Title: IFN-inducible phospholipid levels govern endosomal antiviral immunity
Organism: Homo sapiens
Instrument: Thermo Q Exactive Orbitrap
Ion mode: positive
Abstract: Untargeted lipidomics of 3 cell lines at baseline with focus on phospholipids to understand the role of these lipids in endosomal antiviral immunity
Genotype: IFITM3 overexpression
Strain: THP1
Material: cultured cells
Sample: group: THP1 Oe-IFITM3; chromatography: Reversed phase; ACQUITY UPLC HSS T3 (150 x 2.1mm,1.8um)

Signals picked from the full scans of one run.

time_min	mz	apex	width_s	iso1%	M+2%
12.29	732.5526	1.5e4	33	-	-
12.29	166.1591	1.3e4	86	-	-
12.32	878.8526	1.3e5	5	62	25
12.32	904.8683	7.3e4	5	-	-
12.32	974.9096	6.5e4	7	72	-
12.32	1000.9249	4.3e4	5	-	-
12.32	930.8836	2.6e4	5	-	-
12.32	579.5703	1.6e4	4	-	-
12.32	853.8400	1.6e4	4	-	-
12.32	605.5864	1.5e4	5	-	-
12.32	127.1277	2.7e4	33	-	-
12.35	169.1774	2.4e4	14	-	-
12.35	948.8935	4.9e4	7	-	-
12.35	922.8777	3.7e4	7	61	-
12.37	155.1014	1.9e4	16	-	-
12.38	1014.9414	2.2e5	5	71	30
12.38	944.8996	2.1e5	5	64	-
12.38	970.9154	5.5e4	5	71	-
12.38	645.6176	3.7e4	3	49	-
12.38	127.1181	2.0e4	11	-	-
12.38	1055.9673	1.7e4	6	95	-
12.40	619.6019	8.0e4	5	45	-
12.40	959.9120	3.6e4	7	62	-
12.40	897.8233	2.0e4	4	-	-
12.40	1040.9576	1.4e4	6	-	-
12.41	593.5864	4.6e4	4	44	-
12.41	933.8992	4.1e4	7	-	-
12.41	1029.9535	4.1e4	6	69	-
12.41	875.8420	2.2e4	4	74	-
12.43	962.9102	1.7e5	5	71	26
12.44	1319.2343	5.9e4	4	113	-
12.44	937.8979	3.9e4	5	-	-
12.44	958.9165	2.0e4	5	-	-
12.44	249.2432	1.5e4	13	-	-
12.44	235.2284	1.4e4	9	-	-
12.46	668.6335	8.3e4	5	42	-
12.46	932.9000	4.1e4	5	-	-
12.46	907.8865	1.9e4	4	-	-
12.46	449.1486	1.8e4	73	-	-
12.47	132.1330	3.3e4	21	-	-
12.47	1294.2213	2.7e4	4	-	-
12.47	1002.9403	2.7e4	6	86	62
12.47	142.1443	2.2e4	35	-	-
12.47	196.1575	1.5e4	37	-	-
12.49	155.1477	6.1e4	19	-	-
12.50	976.9251	2.6e4	7	91	-
12.50	950.9099	2.6e4	7	77	-
12.52	972.9310	1.1e5	6	71	25
12.52	673.6488	2.9e4	4	51	-
12.52	1013.9585	1.3e4	4	-	-
12.53	946.9154	2.7e5	5	72	23
12.53	987.9426	3.2e4	5	-	-
12.53	1042.9719	1.4e4	6	93	-
12.55	647.6333	3.9e4	5	39	-
12.55	127.1280	2.6e4	61	-	-
12.56	920.8998	1.3e5	5	63	23
12.56	1016.9571	1.2e5	5	69	31
12.56	990.9417	8.5e4	5	63	27
12.56	961.9309	2.1e4	5	75	-
12.56	235.2283	1.6e4	16	-	-
12.56	249.2431	1.6e4	5	-	-
12.56	1057.9845	1.3e4	4	-	-
12.61	960.9310	1.6e4	6	-	-
12.66	1000.9622	1.3e4	4	66	-
12.69	974.9468	5.7e4	5	63	24
12.70	127.1191	1.4e4	10	-	-
12.72	239.2248	1.1e5	76	9	27
12.72	266.2437	8.3e4	61	-	-
12.72	948.9315	5.2e4	5	64	-
12.72	252.2280	5.2e4	62	-	-
12.72	154.1202	3.8e4	76	-	-
12.72	156.0786	3.2e4	28	-	-
12.72	316.9201	2.0e4	48	-	-
12.72	170.0940	1.9e4	32	-	-
12.72	249.2664	1.9e4	7	-	-
12.72	238.2123	1.5e4	47	-	-
12.73	141.1331	4.9e4	28	-	-
12.73	132.1332	3.5e4	19	-	-
12.84	128.1267	2.5e5	5	-	-
12.84	155.1018	1.5e4	4	-	-
12.89	140.1047	6.2e4	57	-	-
12.90	249.2654	1.8e4	26	-	-
12.92	127.1182	2.2e4	41	-	-
12.92	141.0911	1.5e4	7	-	-
12.95	383.2685	2.0e4	37	-	-
12.96	180.1091	1.6e5	44	4	-
12.96	153.0903	1.5e5	45	-	-
12.96	265.0866	5.4e4	41	-	-
12.96	395.1877	2.7e4	34	-	-
12.96	249.2401	2.1e4	61	-	-
12.96	169.1640	2.1e4	30	-	-
12.96	235.2282	1.9e4	24	-	-
12.96	257.1276	1.9e4	33	-	-
12.96	448.9785	1.7e4	41	-	-
12.96	637.2849	1.7e4	28	-	-
12.96	480.9263	1.7e4	47	-	-
12.96	368.1684	1.6e4	29	-	-
12.96	249.2429	1.5e4	12	-	-
12.98	155.1477	5.4e4	16	-	-
13.01	422.2063	2.5e4	31	-	-
13.01	516.2365	1.5e4	31	-	-
13.01	359.1163	1.5e4	33	-	-
13.04	507.1834	1.5e4	24	-	-
13.07	601.2136	1.8e4	29	-	-
13.10	132.1332	3.4e4	31	-	-
13.10	155.1016	1.6e4	10	-	-
13.12	142.1444	2.0e4	18	-	-
13.15	386.1352	2.2e4	36	-	-
13.15	480.1652	1.5e4	36	-	-
13.16	169.1775	2.3e4	59	-	-
13.18	155.1491	4.5e4	16	-	-
13.22	443.3049	1.9e4	38	-	-
13.25	155.1480	5.5e4	32	-	-
13.25	127.1186	2.0e4	30	-	-
13.27	155.1000	1.8e4	19	-	-
13.27	141.0918	1.6e4	22	-	-
13.27	141.1340	3.5e4	19	-	-
13.27	429.2892	2.2e4	21	-	-
13.27	395.3118	2.0e4	31	-	-
13.33	141.1329	4.4e4	36	-	-
13.33	155.2092	1.6e4	10	-	-
13.33	141.1863	1.4e4	9	-	-
13.35	398.1449	1.6e4	12	-	-
13.36	277.0966	6.2e4	10	-	-
13.36	155.0874	4.5e4	44	-	-
13.36	238.0677	2.0e4	30	-	-
13.36	362.0736	1.5e4	5	-	-
13.36	492.1747	1.5e4	19	-	-
13.36	750.5583	1.4e4	49	-	-
13.38	144.0380	7.1e4	11	-	-
13.38	306.2040	6.3e4	8	-	-
13.38	445.2333	3.0e4	5	-	-
13.38	304.0376	2.2e4	5	-	-
13.38	282.2543	2.1e4	22	-	-
13.38	229.0158	1.8e4	5	-	-
13.38	241.0251	1.8e4	4	-	-
13.38	363.2308	1.6e4	7	-	-
13.38	473.2649	1.5e4	5	-	-
13.38	312.0599	1.5e4	6	-	-
13.38	155.1010	1.5e4	5	-	-
13.38	483.1228	1.4e4	10	-	-
13.39	210.1350	5.5e4	5	-	-
13.39	219.0350	3.7e4	3	-	-
13.39	264.1571	3.2e4	6	-	-
13.39	339.1781	2.7e4	4	-	-
13.41	230.2480	1.6e5	21	-	-
13.41	167.1543	1.2e5	429	-	-
13.41	343.2956	7.2e4	5	-	-
13.41	181.1699	5.8e4	543	-	-
13.41	258.2793	5.6e4	17	-	-
13.41	197.0533	5.2e4	5	-	-
13.41	237.0268	4.0e4	9	-	-
13.41	290.2691	4.0e4	5	-	-
13.41	328.1858	2.7e4	5	-	-
13.41	272.2585	2.7e4	3	-	-
13.42	268.0609	2.0e5	7	-	-
13.42	210.0077	1.3e5	7	-	-
13.42	301.2851	7.0e4	10	-	-
13.42	157.1336	6.3e4	7	-	-
13.42	258.0636	5.7e4	5	-	-
13.42	212.0048	4.2e4	6	-	-
13.42	238.0357	4.0e4	12	-	-
13.42	240.2326	3.9e4	5	-	-
13.42	361.3785	3.6e4	7	-	-
13.42	289.9317	3.4e4	5	-	-
13.42	430.2712	3.3e4	4	-	-
13.42	329.3162	2.1e4	12	-	-
13.44	197.0376	3.1e5	4	-	-
13.44	219.0389	3.0e5	4	-	-
13.44	217.0008	2.9e5	5	-	-
13.44	249.0632	2.8e5	6	25	22
13.44	239.0843	2.5e5	4	-	-
13.44	304.2999	2.5e5	5	22	-
13.44	199.0345	2.2e5	4	-	-
13.44	332.3311	2.1e5	5	23	-
13.44	192.1108	2.0e5	4	-	-
13.44	301.0638	1.9e5	5	-	-
13.44	295.0697	1.8e5	5	-	-
13.44	365.1055	1.7e5	7	11	-
13.44	232.0843	1.7e5	5	-	-
13.44	221.0341	1.7e5	4	-	-
13.44	224.0549	1.6e5	4	-	-
13.44	132.0846	1.6e5	5	-	-
13.44	218.9991	1.5e5	5	-	-
13.44	241.0811	1.5e5	4	-	-
13.44	176.0355	1.4e5	4	-	-
13.44	283.0855	1.3e5	3	-	-
13.44	192.0416	1.3e5	5	-	-
13.44	226.0538	1.2e5	4	-	-
13.44	303.0607	1.1e5	5	-	-
13.44	157.0145	1.1e5	4	-	-
13.44	191.0100	1.1e5	5	-	-
13.44	222.0215	1.1e5	4	-	-
13.44	243.0803	1.1e5	4	-	-
13.44	162.0005	9.4e4	4	-	-
13.44	347.3633	9.2e4	6	-	-
13.44	285.0825	8.4e4	3	-	-
13.44	232.1448	8.1e4	3	-	-
13.44	235.2478	8.0e4	8	-	-
13.44	297.0643	7.8e4	5	-	-
